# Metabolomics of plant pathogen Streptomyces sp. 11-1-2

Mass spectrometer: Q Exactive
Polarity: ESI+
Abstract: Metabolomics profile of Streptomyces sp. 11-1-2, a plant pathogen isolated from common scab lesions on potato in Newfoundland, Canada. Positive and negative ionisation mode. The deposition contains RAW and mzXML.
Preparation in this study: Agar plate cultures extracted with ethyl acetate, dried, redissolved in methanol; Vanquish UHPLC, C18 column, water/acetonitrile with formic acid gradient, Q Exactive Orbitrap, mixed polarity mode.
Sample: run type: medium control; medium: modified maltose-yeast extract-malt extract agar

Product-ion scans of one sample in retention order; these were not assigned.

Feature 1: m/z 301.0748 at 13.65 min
minor: 71.0864; 75.0449; 79.0549; 81.0706; 83.0863; 93.0706; 95.0862; 105.0703; 107.0863; 117.0708; 119.0862; 121.1018; 133.1018; 161.1328; 173.1334; 175.8954; 284.2680
major: 301.0753

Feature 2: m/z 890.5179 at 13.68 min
minor: 81.0704; 91.9198; 93.0355; 109.1014; 163.1114; 196.0582; 247.7957; 312.9085; 335.1375; 378.1912; 499.2834; 501.2154; 745.5941
moderate: 890.5241
major: 380.2045; 501.2825

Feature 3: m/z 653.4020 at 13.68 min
minor: 107.0860; 119.0859; 240.0498; 243.1365; 259.1689; 337.0249; 395.2560; 427.2841; 487.2656; 536.8350; 573.3270; 582.2480; 637.4089; 638.3089
moderate: 413.2751; 488.2697; 489.2734
major: 471.2714

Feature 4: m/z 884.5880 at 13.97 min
minor: 76.8838; 99.9544; 109.1015; 129.9006; 486.1502; 659.4637; 754.6833; 850.1786
moderate: 276.1932; 406.2922; 407.2965; 702.4518
major: 703.4583

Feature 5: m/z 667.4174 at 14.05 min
minor: 427.2907; 586.3431
moderate: 501.2821; 587.3462
major: 502.2856; 503.2885

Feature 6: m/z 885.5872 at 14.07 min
minor: 80.9569; 85.0654; 92.9209; 138.9716; 252.9708; 257.0786; 276.1945; 333.2011; 406.2912; 521.2405; 587.4080; 708.7993
moderate: 407.2963; 702.4514
major: 703.4568; 885.5937

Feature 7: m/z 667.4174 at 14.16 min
minor: 79.0548; 81.0704; 93.0707; 97.1023; 109.1015; 123.0425; 201.0551; 226.0689; 227.0312; 242.2313; 244.0804; 317.2097; 427.2917; 587.3495; 618.0268
moderate: 501.2808
major: 502.2858; 503.2888

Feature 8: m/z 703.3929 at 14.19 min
minor: 95.0865; 109.1020; 123.0423; 405.2274; 413.1962; 445.2225; 529.3593; 603.3918
moderate: 359.2202; 459.2732; 503.2632; 615.3860; 662.2929
major: 417.2613; 517.2784; 599.3933; 641.4018; 685.3895

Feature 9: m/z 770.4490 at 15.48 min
minor: 362.9262; 430.9133
moderate: 770.4500
major: 90.9772; 158.9641; 226.9515

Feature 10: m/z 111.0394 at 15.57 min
minor: 78.9994; 83.0496; 87.0046; 100.0111
moderate: 97.0099
major: 88.0047

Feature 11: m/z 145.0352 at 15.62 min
minor: 71.0498; 78.9977; 99.0445; 121.9664; 127.0391; 145.0353
moderate: 97.0080
major: 122.0194

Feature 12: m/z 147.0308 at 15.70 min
minor: 97.0081; 122.0194; 123.9646; 147.0309
moderate: 142.0255
major: 124.0151

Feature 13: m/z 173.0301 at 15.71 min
minor: 72.9378; 89.9402; 90.9038; 90.9481; 97.0081; 104.0088; 107.9507; 125.9613; 130.9665; 131.9670; 148.9771; 173.0301
moderate: 99.0037; 132.0037; 149.9405; 149.9787
major: 122.0194; 150.0142

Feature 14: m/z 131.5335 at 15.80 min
minor: 71.9300; 87.0046; 89.9404; 90.9482; 99.0037; 100.0148; 107.9507; 108.9586; 111.0205; 113.9639; 116.9723; 122.0194
moderate: 72.9378; 86.0970; 115.9643; 125.9611
major: 88.0048; 97.0100

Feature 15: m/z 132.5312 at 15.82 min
minor: 88.0048; 90.9482; 97.0097; 99.0037; 101.0117; 107.0131; 108.9586; 112.0184; 113.9640; 115.9644; 118.9678; 125.9612
moderate: 72.9378; 86.0970; 117.9598; 122.0194
major: 89.0025; 98.0077

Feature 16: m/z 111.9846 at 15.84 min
minor: 70.0658; 84.0450; 84.0813; 88.0049; 95.0245; 95.0495; 97.0101; 106.9632; 107.0129
moderate: 70.9425; 88.9529
major: 89.0024; 98.0077

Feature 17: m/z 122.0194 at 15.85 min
minor: 97.0081; 122.0194
moderate: 70.0133; 88.0237
major: 79.0185
